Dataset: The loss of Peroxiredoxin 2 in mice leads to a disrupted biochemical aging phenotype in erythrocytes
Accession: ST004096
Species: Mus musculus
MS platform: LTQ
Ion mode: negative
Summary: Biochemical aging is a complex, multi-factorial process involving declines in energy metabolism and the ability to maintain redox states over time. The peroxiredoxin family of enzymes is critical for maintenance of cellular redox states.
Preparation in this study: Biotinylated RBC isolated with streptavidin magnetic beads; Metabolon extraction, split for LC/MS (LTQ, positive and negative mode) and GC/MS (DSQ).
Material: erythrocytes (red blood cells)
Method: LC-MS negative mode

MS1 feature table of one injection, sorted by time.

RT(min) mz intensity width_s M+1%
1.78 345.0 1.0e3 2 -
1.79 250.9 4.4e3 3 -
1.79 244.8 3.0e3 20 -
1.79 266.8 1.5e3 6 -
1.79 387.0 1.0e3 3 -
1.80 289.0 1.1e3 2 -
1.81 434.1 2.4e3 4 -
1.81 519.0 1.1e3 2 31
1.82 267.1 1.2e3 5 -
1.83 350.5 1.2e3 7 -
1.83 246.5 2.3e3 9 -
1.83 226.5 1.0e3 6 -
1.84 237.0 1.0e3 3 -
1.85 193.1 5.2e3 2 -
1.85 341.2 2.5e3 2 18
1.86 302.7 3.5e3 1 19
1.86 316.6 1.5e3 17 -
1.86 279.3 1.4e3 7 -
1.86 301.9 1.0e3 2 -
1.88 240.1 1.4e4 2 -
1.88 222.4 2.1e3 5 -
1.88 160.2 1.7e3 19 -
1.88 249.2 1.4e3 5 -
1.89 217.2 3.0e3 2 -
1.89 383.3 2.1e3 3 -
1.89 239.1 1.8e3 7 -
1.89 359.2 1.6e3 3 16
1.89 271.2 1.3e3 7 -
1.89 367.2 6.6e3 2 25
1.89 233.2 6.1e3 3 -
1.89 170.3 5.1e3 2 -
1.89 344.0 3.4e3 2 -
1.89 208.1 3.1e3 2 -
1.89 268.1 1.9e3 3 -
1.89 562.0 1.5e3 2 48
1.89 204.2 1.3e3 6 -
1.89 715.4 1.3e3 4 -
1.90 272.1 2.0e3 4 -
1.91 210.1 1.6e3 4 -
1.91 629.1 1.4e3 4 47
1.92 164.1 8.3e3 2 -
1.92 528.9 7.5e3 2 23
1.92 205.0 3.5e3 2 -
1.92 217.0 1.6e3 3 -
1.93 435.0 9.9e3 2 35
1.93 356.0 1.9e3 3 -
1.93 479.0 1.5e3 3 43
1.93 518.7 1.1e3 3 -
1.94 356.1 2.1e3 3 -
1.94 377.2 1.7e3 2 36
1.94 261.0 1.2e3 4 -
1.95 223.0 2.2e3 5 -
1.95 443.0 1.9e3 4 29
1.95 221.2 1.3e3 4 -
1.96 144.3 3.2e3 14 -
1.96 329.2 1.0e3 7 -
1.97 274.9 1.0e3 5 -
1.98 528.9 7.6e3 2 24
1.98 264.1 2.2e3 2 -
1.98 551.0 1.3e3 2 32
1.98 328.8 1.3e3 5 -
1.99 178.1 6.2e3 2 -
1.99 156.2 1.8e3 8 -
1.99 363.1 1.0e3 3 -
2.00 350.5 1.3e3 6 -
2.02 266.7 2.5e3 3 -
2.02 297.3 1.4e3 4 -
2.02 235.0 1.1e3 2 -
2.02 347.0 9.9e2 1 -
2.03 132.2 3.2e3 5 -
2.03 246.7 1.4e3 4 -
2.04 261.2 1.2e3 12 -
2.05 487.0 1.2e3 3 29
2.05 144.3 2.7e3 5 -
2.05 486.0 2.2e3 3 -
2.05 265.2 9.9e2 4 -
2.06 301.1 1.3e3 4 -
2.08 443.1 2.7e3 2 -
2.08 427.0 1.6e3 2 27
2.08 138.1 4.8e3 3 -
2.08 212.2 2.4e3 12 -
2.08 202.2 1.4e3 11 -
2.08 328.5 1.4e3 4 -
2.08 247.2 1.3e3 5 -
2.09 246.2 2.3e3 17 -
2.11 250.9 1.6e3 6 -
2.11 350.6 1.1e3 2 -
2.12 758.3 1.2e3 2 -
2.12 313.8 1.4e3 2 -
2.13 670.3 1.7e3 3 -
2.13 373.2 1.2e3 6 -
2.15 439.3 6.7e3 3 21
2.15 477.5 1.8e3 2 -
2.15 271.1 1.7e3 4 -
2.15 415.4 1.0e4 3 -
2.15 269.2 8.5e3 3 -
2.15 291.9 5.3e3 3 24
2.15 647.8 4.5e3 4 28
2.15 938.6 3.5e3 2 68
2.15 835.2 3.3e3 1 -
